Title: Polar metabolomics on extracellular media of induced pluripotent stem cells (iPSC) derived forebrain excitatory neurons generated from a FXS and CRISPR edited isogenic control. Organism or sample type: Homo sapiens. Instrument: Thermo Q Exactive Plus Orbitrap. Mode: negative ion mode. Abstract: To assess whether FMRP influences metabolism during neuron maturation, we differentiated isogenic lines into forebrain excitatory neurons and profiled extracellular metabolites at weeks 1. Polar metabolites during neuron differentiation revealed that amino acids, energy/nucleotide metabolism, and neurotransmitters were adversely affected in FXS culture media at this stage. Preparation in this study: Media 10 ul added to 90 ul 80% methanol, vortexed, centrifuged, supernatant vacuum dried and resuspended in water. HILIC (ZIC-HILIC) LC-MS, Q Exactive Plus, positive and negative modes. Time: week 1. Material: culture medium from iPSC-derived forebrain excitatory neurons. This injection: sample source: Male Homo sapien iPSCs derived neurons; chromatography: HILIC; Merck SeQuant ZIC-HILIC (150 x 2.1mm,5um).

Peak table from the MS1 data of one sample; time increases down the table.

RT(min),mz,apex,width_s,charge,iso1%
5.22,233.104,3.4e4,7,-,-
5.22,170.101,2.9e4,7,-,-
5.24,350.028,8.7e4,12,-,-
5.24,206.046,7.7e4,22,-,-
5.24,116.034,6.3e4,16,-,-
5.27,172.957,2.0e5,29,-,-
5.27,212.057,7.5e4,26,-,-
5.27,149.054,6.7e4,32,-,-
5.27,270.976,5.3e4,7,-,-
5.27,122.966,4.8e4,17,-,-
5.27,100.998,4.3e4,17,-,-
5.27,180.041,4.1e4,9,-,-
5.27,198.041,3.6e4,10,-,-
5.27,211.062,3.4e4,6,-,-
5.27,390.020,3.2e4,10,-,-
5.29,189.089,6.1e4,24,-,-
5.29,130.929,5.2e4,30,-,-
5.29,126.055,5.1e4,39,-,-
5.29,201.041,5.0e4,16,-,-
5.29,165.018,5.0e4,12,-,-
5.29,162.041,4.8e4,6,-,-
5.29,124.039,4.6e4,13,-,-
5.29,188.082,4.5e4,9,-,-
5.29,151.070,4.4e4,7,-,-
5.29,288.986,3.9e4,7,-,-
5.29,174.030,3.9e4,7,-,-
5.29,143.070,3.9e4,16,-,-
5.29,127.014,3.4e4,6,-,-
5.29,211.082,3.4e4,9,-,-
5.29,175.025,3.3e4,6,-,-
5.31,87.007,2.3e5,29,-,-
5.31,187.041,1.7e5,10,-,-
5.31,154.946,8.4e4,23,-,-
5.31,312.011,4.1e4,12,-,-
5.34,162.959,1.2e5,16,-,-
5.34,228.932,6.0e4,14,-,-
5.34,170.071,5.5e4,23,-,-
5.34,205.092,3.1e4,9,-,-
5.36,317.148,9.2e4,7,1,25
5.36,89.050,7.1e4,13,-,-
5.36,106.043,6.0e4,12,-,-
5.36,71.012,6.0e4,29,-,-
5.36,136.998,4.6e4,17,-,-
5.36,157.086,4.3e4,9,-,-
5.36,88.997,3.9e4,9,-,-
5.36,194.056,3.4e4,6,-,-
5.36,251.032,3.4e4,9,-,-
5.36,156.942,3.3e4,6,-,-
5.39,215.064,1.3e5,7,-,-
5.39,283.164,1.0e5,8,1,9
5.39,74.992,4.6e4,14,-,-
5.39,276.044,3.2e4,7,-,-
5.41,103.039,1.2e5,19,-,-
5.41,180.041,5.0e4,11,-,-
5.41,123.038,3.6e4,6,-,-
5.41,144.066,3.2e4,6,-,-
5.43,90.970,1.2e5,37,-,-
5.43,84.027,6.4e4,34,-,-
5.43,96.976,5.6e4,30,-,-
5.43,151.039,5.0e4,11,-,-
5.43,219.077,4.8e4,16,-,-
5.43,112.003,3.2e4,7,-,-
5.44,390.168,3.9e4,6,-,-
5.44,426.135,3.0e4,8,-,-
5.46,137.103,2.6e5,14,-,-
5.46,188.092,2.6e5,20,-,-
5.46,164.065,7.4e4,12,-,-
5.46,100.003,6.0e4,33,-,-
5.46,365.038,4.8e4,7,-,-
5.46,299.066,9.1e4,7,-,-
5.48,117.020,2.5e5,9,-,-
5.48,134.071,2.4e5,32,-,-
5.48,222.077,2.0e5,19,1,5
5.48,164.082,1.9e5,30,-,-
5.48,76.003,1.8e5,34,-,-
5.48,170.046,1.6e5,22,-,-
5.48,182.046,1.6e5,29,-,-
5.48,104.024,1.0e5,36,-,-
5.48,146.046,1.0e5,27,-,-
5.48,122.071,9.8e4,30,-,-
5.48,117.045,9.4e4,29,-,-
5.48,108.032,8.1e4,32,-,-
5.48,187.098,7.8e4,29,-,-
5.48,123.030,7.5e4,27,-,-
5.48,122.054,7.2e4,19,-,-
5.48,123.066,6.9e4,16,-,-
5.48,141.066,6.7e4,30,-,-
5.48,294.111,6.6e4,5,-,-
5.48,108.044,6.6e4,36,-,-
5.48,217.084,6.4e4,30,-,-
5.48,126.019,6.1e4,36,-,-
5.48,214.109,6.1e4,10,-,-
5.48,186.067,6.0e4,17,-,-
5.48,186.041,6.0e4,9,-,-
5.48,137.054,5.9e4,17,-,-
5.48,149.071,5.6e4,7,-,-
5.48,153.066,5.5e4,9,-,-
5.48,136.998,5.5e4,6,-,-
5.48,199.098,5.2e4,6,-,-
5.48,190.081,5.0e4,6,-,-
